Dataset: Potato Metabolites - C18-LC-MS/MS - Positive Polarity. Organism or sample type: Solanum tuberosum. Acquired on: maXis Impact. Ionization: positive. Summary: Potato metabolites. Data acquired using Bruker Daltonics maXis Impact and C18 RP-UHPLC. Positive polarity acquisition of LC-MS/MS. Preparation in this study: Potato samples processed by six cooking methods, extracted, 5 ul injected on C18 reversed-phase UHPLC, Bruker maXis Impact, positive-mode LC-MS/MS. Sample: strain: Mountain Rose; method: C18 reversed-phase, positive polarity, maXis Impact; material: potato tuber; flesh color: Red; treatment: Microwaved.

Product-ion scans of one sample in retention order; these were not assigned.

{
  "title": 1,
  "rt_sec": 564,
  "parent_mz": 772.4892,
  "productMz": [772.4919, 184.0683, 129.1069, 156.9502, 692.7288, 148.0794, 224.0992, 408.9421, 759.0587, 248.2744, 174.9029, 428.9805, 521.0462, 768.1464, 199.0161, 195.0016, 519.8713, 119.0819],
  "RelativeIntensity": [100, 14, 9, 8, 8, 7, 7, 7, 7, 7, 7, 7, 7, 7, 7, 6, 6, 6]
}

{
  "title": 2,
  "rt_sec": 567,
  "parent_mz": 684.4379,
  "productMz": [684.4352, 622.0309, 623.0242, 378.1033, 327.1628, 176.0723, 199.1002, 624.0203, 150.1017, 319.2452, 275.1599, 539.9988, 420.2250, 606.7668, 331.1762, 365.2545, 557.3071, 431.9341],
  "RelativeIntensity": [100, 67, 16, 10, 10, 8, 8, 8, 8, 8, 7, 7, 7, 7, 7, 7, 7, 7]
}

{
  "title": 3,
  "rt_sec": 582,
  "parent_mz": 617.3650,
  "productMz": [540.0079, 261.0303, 393.9690, 415.9715, 477.9802, 558.0212, 476.0034, 349.9586, 289.9482, 84.0469, 298.2712, 457.9874, 268.9844, 413.9783, 455.9815, 111.1178, 246.9821, 280.2697],
  "RelativeIntensity": [100, 91, 75, 74, 69, 69, 68, 43, 41, 39, 38, 38, 35, 33, 33, 33, 33, 33]
}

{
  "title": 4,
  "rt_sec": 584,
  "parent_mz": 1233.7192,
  "productMz": [636.5952, 598.1343, 637.5946, 261.0377, 1233.7094, 638.6060, 162.0778, 599.1329, 486.1848, 619.5926, 640.6222, 186.0754, 196.9319, 165.0711, 618.5811, 115.0420, 245.2339, 637.6772],
  "RelativeIntensity": [100, 38, 38, 22, 19, 14, 11, 9, 8, 8, 8, 8, 8, 7, 7, 7, 7, 7]
}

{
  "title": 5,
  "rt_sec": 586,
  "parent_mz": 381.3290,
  "productMz": [381.3311, 111.0367, 129.0470, 363.3164, 127.0314, 113.0228, 126.0549, 201.1255, 163.0846, 145.0401, 234.1785, 278.0403, 120.0777, 128.0315, 96.0069, 149.0124, 283.9865, 157.1073],
  "RelativeIntensity": [100, 34, 31, 22, 18, 15, 15, 14, 12, 11, 11, 11, 10, 10, 9, 9, 9, 9]
}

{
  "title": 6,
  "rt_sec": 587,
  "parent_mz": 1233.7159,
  "productMz": [636.5886, 598.1332, 637.5884, 1233.7168, 261.0395, 599.1398, 638.6051, 162.0736, 295.1105, 163.0846, 299.2718, 639.6071, 127.0435, 298.2704, 665.6333, 280.2688, 338.1223, 262.0372],
  "RelativeIntensity": [100, 35, 33, 16, 16, 15, 12, 11, 10, 9, 8, 8, 7, 7, 7, 6, 6, 6]
}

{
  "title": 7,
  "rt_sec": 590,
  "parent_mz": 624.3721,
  "productMz": [622.0281, 540.0045, 477.9880, 393.9688, 475.9913, 558.0161, 541.0031],
  "RelativeIntensity": [100, 16, 7, 5, 5, 5, 4]
}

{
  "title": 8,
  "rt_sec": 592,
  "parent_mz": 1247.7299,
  "productMz": [650.6068, 651.6067, 652.6156, 261.0308, 598.1328, 608.5577, 664.6299, 856.3272, 324.1212, 259.0981, 688.6056, 904.9127, 1047.3501, 608.4673, 654.3860, 491.9094, 687.7658, 133.0506],
  "RelativeIntensity": [100, 44, 28, 25, 20, 16, 13, 13, 11, 11, 11, 11, 11, 11, 11, 10, 10, 10]
}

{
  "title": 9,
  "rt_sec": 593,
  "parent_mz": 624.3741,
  "productMz": [622.0281, 540.0048, 477.9886, 475.9950, 558.0154, 393.9689],
  "RelativeIntensity": [100, 17, 8, 6, 6, 4]
}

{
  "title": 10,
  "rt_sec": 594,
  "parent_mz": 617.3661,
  "productMz": [540.0084, 558.0165, 475.9878, 393.9734, 162.0750, 261.0374, 144.0711, 98.9864, 127.0367, 477.9932, 109.0255, 455.9876, 186.9606, 413.9742, 202.9766, 290.9333, 283.2798, 309.9492],
  "RelativeIntensity": [100, 73, 57, 56, 55, 53, 44, 34, 34, 31, 29, 29, 26, 23, 23, 23, 21, 20]
}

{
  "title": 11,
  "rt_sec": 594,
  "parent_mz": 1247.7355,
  "productMz": [650.6081, 651.6099, 598.1415, 162.0809, 1247.7292, 652.6180, 1148.4066, 144.0634, 261.0373, 293.1939, 608.5527, 163.0683, 609.5671, 650.7343, 632.6104, 788.9619, 280.2859, 963.2750],
  "RelativeIntensity": [100, 43, 22, 21, 18, 18, 16, 15, 13, 13, 13, 12, 12, 11, 11, 11, 11, 11]
}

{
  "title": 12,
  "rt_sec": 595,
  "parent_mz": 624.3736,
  "productMz": [622.0283, 540.0043, 477.9889, 558.0143, 393.9693, 475.9935, 455.9867],
  "RelativeIntensity": [100, 15, 6, 6, 5, 5, 5]
}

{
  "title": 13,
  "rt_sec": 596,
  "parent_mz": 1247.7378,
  "productMz": [650.6035, 162.0747, 608.5726, 651.6104, 261.0348, 598.1300, 1247.7456, 652.6149, 664.6244, 633.5974, 632.5986, 709.6454, 780.2625, 119.0537, 486.9391, 365.1064, 586.1347, 651.6727],
  "RelativeIntensity": [100, 51, 51, 50, 47, 36, 24, 23, 17, 16, 14, 14, 13, 12, 12, 11, 11, 11]
}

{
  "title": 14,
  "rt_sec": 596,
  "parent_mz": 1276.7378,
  "productMz": [636.5898, 637.5973, 204.0863, 638.6007, 104.0714, 261.0375, 298.2755, 168.0636, 186.0760, 133.1000, 619.5928, 681.6113, 504.1028, 162.0759, 165.0609, 324.1162, 964.7816, 265.0984],
  "RelativeIntensity": [100, 35, 15, 15, 11, 11, 11, 10, 9, 8, 8, 8, 8, 8, 7, 7, 7, 7]
}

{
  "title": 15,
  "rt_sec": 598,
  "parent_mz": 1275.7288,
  "productMz": [636.5894, 637.5884, 186.0852, 204.0875, 638.5999, 298.2742, 709.8890, 261.0278, 951.6531, 91.0595, 664.6601, 323.0901, 640.1719, 606.9384, 636.7266, 126.0547, 175.1186, 138.0557],
  "RelativeIntensity": [100, 53, 26, 21, 18, 17, 12, 10, 9, 9, 9, 8, 7, 7, 7, 7, 7, 7]
}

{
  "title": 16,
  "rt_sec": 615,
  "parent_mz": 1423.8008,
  "productMz": [664.6182, 665.6354, 261.0320, 598.1351, 1423.8052, 760.1911, 1261.7584, 162.0749, 663.4554, 650.6004, 459.0455, 651.6082, 636.5962, 1261.7368, 1262.7598, 1110.8364, 664.7793, 921.9547],
  "RelativeIntensity": [100, 51, 31, 26, 26, 23, 19, 18, 16, 16, 16, 15, 15, 15, 14, 13, 13, 13]
}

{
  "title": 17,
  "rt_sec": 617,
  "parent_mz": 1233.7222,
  "productMz": [636.5888, 637.5930, 162.0760, 261.0368, 638.6062, 598.1353, 1233.7186, 599.1467, 437.0686, 639.6069, 299.2818, 380.3566, 97.0277, 281.2727, 107.0950],
  "RelativeIntensity": [100, 49, 24, 23, 16, 13, 11, 7, 6, 6, 6, 4, 4, 4, 4]
}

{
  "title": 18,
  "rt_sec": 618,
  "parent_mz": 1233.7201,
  "productMz": [636.5919, 637.5972, 1233.7227, 638.6007, 162.0743, 261.0338, 598.1411, 298.2693, 263.2436, 204.1084, 280.2732, 599.9293, 639.6055, 145.0467, 412.3816, 599.1489, 620.5879, 133.0610],
  "RelativeIntensity": [100, 50, 28, 24, 21, 19, 17, 6, 5, 5, 5, 5, 4, 4, 4, 4, 4, 4]
}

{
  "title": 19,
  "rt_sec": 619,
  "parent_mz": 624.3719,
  "productMz": [622.0292, 540.0048, 477.9892, 393.9692, 558.0198, 475.9915],
  "RelativeIntensity": [100, 16, 7, 6, 5, 4]
}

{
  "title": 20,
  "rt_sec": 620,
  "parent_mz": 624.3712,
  "productMz": [622.0292, 540.0051, 477.9876, 558.0173, 475.9905, 393.9695],
  "RelativeIntensity": [100, 14, 7, 6, 4, 4]
}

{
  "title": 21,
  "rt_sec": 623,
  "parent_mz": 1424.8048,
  "productMz": [664.6231, 665.6244, 598.1371, 1262.7578, 261.0328, 162.0759, 1261.7450, 666.6347, 599.1416, 760.1923, 163.0618, 299.2954, 650.5933, 780.5449, 653.9178, 762.2090, 1299.6996, 636.5841],
  "RelativeIntensity": [100, 37, 30, 18, 18, 17, 15, 15, 15, 14, 9, 8, 8, 8, 7, 7, 7, 7]
}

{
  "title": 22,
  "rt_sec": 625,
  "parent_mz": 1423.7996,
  "productMz": [664.6218, 665.6259, 598.1354, 261.0376, 760.1943, 1261.7568, 1423.8015, 175.1253, 1263.7380, 599.1326, 162.0745, 666.6268, 298.2760, 216.9010, 488.1636, 217.0797, 1262.7473, 761.1973],
  "RelativeIntensity": [100, 57, 39, 27, 21, 20, 15, 15, 14, 14, 13, 13, 12, 10, 10, 10, 10, 10]
}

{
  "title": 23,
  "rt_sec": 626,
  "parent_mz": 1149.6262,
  "productMz": [552.4972, 553.5010, 162.0770, 598.1331, 1149.6311, 261.0354, 554.4977, 599.1426, 298.2747, 664.6230, 728.5249, 280.2724],
  "RelativeIntensity": [100, 41, 21, 20, 20, 20, 7, 7, 6, 5, 4, 4]
}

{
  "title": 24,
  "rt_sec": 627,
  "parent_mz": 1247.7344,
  "productMz": [650.6097, 651.6088, 1247.7415, 162.0754, 261.0325, 598.1357, 652.6129, 163.0845, 204.0851, 280.2552, 665.6183, 620.1449, 366.1381, 866.6104, 126.0548, 1228.5118, 298.2796, 664.6087],
  "RelativeIntensity": [100, 32, 27, 25, 23, 12, 11, 9, 8, 8, 7, 6, 6, 6, 6, 6, 6, 5]
}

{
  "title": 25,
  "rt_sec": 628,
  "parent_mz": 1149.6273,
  "productMz": [552.4976, 553.5016, 598.1350, 261.0375, 1149.6285, 162.0757, 554.5031, 298.2703],
  "RelativeIntensity": [100, 45, 17, 16, 15, 13, 9, 4]
}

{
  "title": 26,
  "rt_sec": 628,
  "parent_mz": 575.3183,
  "productMz": [162.0752, 552.4977, 261.0370, 98.9839, 298.2732, 553.5015, 534.4838, 280.2577, 262.0409, 163.0593, 262.2511, 144.0673, 263.2297, 81.0389, 554.5073, 161.1316, 133.0977, 81.0769],
  "RelativeIntensity": [100, 72, 64, 36, 32, 27, 25, 22, 21, 21, 20, 20, 17, 15, 14, 14, 13, 13]
}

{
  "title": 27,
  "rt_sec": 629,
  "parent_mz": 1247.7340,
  "productMz": [650.6070, 651.6088, 652.6180, 162.0737, 1247.7394, 598.1366, 261.0400, 599.1410, 204.0819, 596.6513, 163.0794, 144.0697, 298.2649, 608.5621, 91.0424, 611.2222, 303.1226, 655.1774],
  "RelativeIntensity": [100, 48, 27, 27, 26, 25, 21, 15, 12, 8, 8, 7, 7, 7, 7, 7, 7, 7]
}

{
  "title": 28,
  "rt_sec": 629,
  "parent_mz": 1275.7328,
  "productMz": [636.5933, 637.5985, 638.5953, 204.0862, 298.2712, 261.0370, 598.1288, 214.1834, 639.5938, 126.0578, 620.1140, 636.7021, 114.0927, 665.6292, 1260.0098, 138.0596, 299.3369, 741.1373],
  "RelativeIntensity": [100, 63, 21, 19, 16, 12, 11, 10, 10, 10, 8, 7, 7, 7, 7, 6, 6, 6]
}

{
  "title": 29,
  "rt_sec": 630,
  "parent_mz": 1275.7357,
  "productMz": [636.5914, 637.5914, 204.0874, 261.0371, 518.4958, 598.1390, 168.0645, 518.4891, 280.2607, 638.5991, 298.2751, 678.6136, 897.6214, 639.3620, 636.7343, 662.6031, 205.0840, 705.3033],
  "RelativeIntensity": [100, 48, 18, 14, 12, 10, 10, 8, 7, 7, 6, 6, 6, 6, 5, 5, 5, 5]
}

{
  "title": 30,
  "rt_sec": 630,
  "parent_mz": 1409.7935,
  "productMz": [650.6080, 651.6091, 162.0755, 1247.7551, 1409.7976, 419.0601, 633.6434, 760.1931, 652.6246, 1248.7480, 261.0365, 298.2667, 598.1401, 764.1343, 283.0323, 324.1293, 85.0304, 509.1465],
  "RelativeIntensity": [100, 49, 38, 26, 25, 18, 17, 16, 15, 15, 14, 13, 12, 12, 11, 11, 11, 10]
}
